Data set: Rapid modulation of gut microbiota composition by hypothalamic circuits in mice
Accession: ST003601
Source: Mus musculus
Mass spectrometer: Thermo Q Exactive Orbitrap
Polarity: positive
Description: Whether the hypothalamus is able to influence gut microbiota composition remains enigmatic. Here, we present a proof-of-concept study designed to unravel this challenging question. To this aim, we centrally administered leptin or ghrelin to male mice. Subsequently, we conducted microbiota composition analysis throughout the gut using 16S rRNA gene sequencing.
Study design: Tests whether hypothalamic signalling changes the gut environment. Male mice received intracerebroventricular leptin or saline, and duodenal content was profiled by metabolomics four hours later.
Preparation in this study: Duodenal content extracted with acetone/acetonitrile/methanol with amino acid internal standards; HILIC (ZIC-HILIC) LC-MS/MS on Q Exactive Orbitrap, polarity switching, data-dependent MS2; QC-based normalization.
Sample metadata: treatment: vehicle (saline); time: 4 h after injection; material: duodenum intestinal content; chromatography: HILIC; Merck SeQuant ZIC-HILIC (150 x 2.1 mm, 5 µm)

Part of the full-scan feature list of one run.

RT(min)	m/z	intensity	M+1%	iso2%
0.92	369.3511	7.5e5	-	-
0.92	520.5081	7.3e5	35	-
0.92	295.2266	6.5e5	-	-
0.92	388.3048	6.2e5	-	-
0.92	279.2317	6.1e5	-	-
0.92	277.2160	5.5e5	-	-
0.92	263.2368	5.1e5	-	-
0.92	335.2577	3.2e5	-	-
0.92	329.2684	2.0e5	-	-
0.92	377.3204	1.6e5	-	-
0.92	331.2836	1.6e5	-	-
0.92	396.3104	1.1e5	-	-
0.92	310.2737	1.1e5	-	-
0.98	207.1591	1.1e6	-	-
0.98	313.2371	9.1e5	-	-
0.98	224.1856	8.9e5	-	-
0.98	404.3002	7.4e5	-	-
0.98	326.3051	6.1e5	-	-
0.98	171.1491	5.1e5	-	-
0.98	180.1018	5.0e5	-	-
0.98	139.1118	5.0e5	-	-
0.98	300.2895	4.9e5	-	-
0.98	134.1175	4.5e5	-	-
0.98	337.2370	4.3e5	-	-
0.98	339.2528	3.8e5	-	-
0.98	297.2423	3.5e5	-	-
0.98	293.2110	3.5e5	-	-
0.98	311.2215	3.4e5	-	-
0.98	309.2060	3.3e5	-	-
0.98	251.1851	3.2e5	-	-
0.98	321.2421	3.2e5	-	-
0.98	212.1280	2.8e5	-	-
0.98	323.2578	2.5e5	-	-
0.98	348.2739	2.4e5	-	-
0.98	280.2633	2.3e5	-	-
0.98	344.2427	2.2e5	-	-
0.98	408.3102	2.0e5	-	-
0.98	210.1125	2.0e5	-	-
0.98	402.2847	2.0e5	-	-
0.98	346.2583	1.9e5	-	-
0.98	228.1956	1.8e5	-	-
0.98	370.2681	1.7e5	-	-
0.98	102.0549	1.4e5	-	-
0.98	143.1067	1.4e5	-	-
0.98	211.1328	1.3e5	-	-
0.98	284.1855	1.1e5	-	-
0.98	223.1692	1.0e5	-	-
0.98	374.3263	1.0e5	-	-
0.98	83.0491	8.5e4	-	-
0.98	222.1338	6.3e4	-	-
1.04	60.0447	9.0e5	-	-
1.04	84.0574	8.9e5	-	-
1.04	261.1265	8.2e5	-	-
1.04	291.1698	5.7e5	-	-
1.04	285.2167	4.5e5	-	-
1.04	300.2013	3.7e5	-	-
1.04	229.1543	2.8e5	-	-
1.04	115.0865	1.7e5	-	-
1.04	321.1475	1.4e5	-	-
1.04	172.1330	1.3e5	-	-
1.04	277.1545	1.2e5	-	-
1.04	191.0848	1.1e5	-	-
1.04	186.1487	9.3e4	-	-
1.04	345.2645	6.9e4	-	-
1.04	348.3104	5.0e4	-	-
1.09	210.1487	8.6e5	-	-
1.09	181.1334	6.5e5	-	-
1.09	314.2069	2.9e5	-	-
1.09	208.1331	1.7e5	-	-
1.09	385.2440	1.6e5	-	-
1.15	215.1388	1.3e6	-	-
1.15	201.1232	1.1e6	-	-
1.15	144.1018	3.5e5	-	-
1.15	183.1491	3.1e5	-	-
1.15	192.1381	2.8e5	-	-
1.15	136.1120	2.3e5	-	-
1.15	197.1647	2.2e5	-	-
1.15	300.1913	1.3e5	-	-
1.15	261.1440	7.9e4	-	-
1.21	217.1181	6.0e5	-	-
1.21	174.1276	2.2e5	-	-
1.21	150.0913	1.4e5	-	-
1.21	177.1021	1.3e5	-	-
1.21	294.2271	7.6e4	-	-
1.21	108.0808	7.1e4	-	-
1.21	222.1486	6.4e4	-	-
1.21	81.0645	3.9e4	-	-
1.26	88.0392	7.1e5	-	-
1.26	71.0604	2.4e5	-	-
1.26	60.0810	2.1e5	-	-
1.26	123.0852	1.6e5	-	-
1.26	128.1069	1.1e5	-	-
1.26	306.2787	1.1e5	-	-
1.26	166.1225	1.1e5	-	-
1.26	161.0742	1.1e5	-	-
1.26	130.0611	9.9e4	-	-
1.26	112.0869	8.6e4	-	-
1.26	267.1713	7.0e4	-	-
1.26	150.1277	4.6e4	-	-
1.26	75.0998	3.5e4	-	-
